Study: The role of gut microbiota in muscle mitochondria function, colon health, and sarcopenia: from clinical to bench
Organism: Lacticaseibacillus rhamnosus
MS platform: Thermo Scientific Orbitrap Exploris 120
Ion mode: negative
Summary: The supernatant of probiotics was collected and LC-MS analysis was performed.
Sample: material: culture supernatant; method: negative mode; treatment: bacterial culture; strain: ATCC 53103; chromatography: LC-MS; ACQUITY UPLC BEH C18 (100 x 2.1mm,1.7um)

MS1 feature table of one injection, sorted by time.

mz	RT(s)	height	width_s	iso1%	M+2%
208.1	69	2.9e5	11	-	-
138.0	69	2.6e5	9	-	-
137.0	69	1.4e5	17	-	-
328.1	69	8.7e4	7	-	-
997.5	69	8.4e4	9	-	-
94.0	70	1.5e5	9	-	-
144.0	70	1.1e5	9	-	-
340.0	71	8.6e5	5	-	-
100.0	71	1.1e5	5	-	-
510.1	71	8.3e4	7	-	-
383.1	71	1.3e6	9	17	-
352.1	71	1.1e6	5	-	-
410.1	71	9.2e5	6	-	-
141.0	71	7.8e5	18	-	-
433.2	71	7.4e5	7	-	-
498.3	71	4.9e5	7	26	-
188.0	71	3.8e5	9	-	-
313.1	71	3.5e5	5	-	-
461.2	71	3.2e5	5	-	-
324.1	71	3.1e5	10	-	-
953.5	71	2.9e5	13	-	-
459.2	71	1.8e5	5	-	-
195.1	71	1.6e5	21	-	-
505.2	71	1.5e5	8	-	-
334.1	71	1.1e5	9	-	-
356.0	71	1.0e5	7	-	-
487.2	71	1.0e5	4	-	-
852.5	71	8.0e4	4	-	-
330.1	72	1.5e6	5	-	-
361.1	72	4.3e5	5	-	-
531.2	72	1.0e5	5	-	-
553.2	72	9.6e4	7	-	-
418.1	72	9.3e4	8	-	-
232.0	73	7.4e5	7	-	-
429.1	73	4.6e5	8	22	-
396.1	73	3.4e5	7	42	-
448.1	73	2.0e5	5	-	-
554.2	73	1.5e5	4	-	-
435.1	73	1.3e5	5	-	-
956.5	73	1.2e5	9	-	-
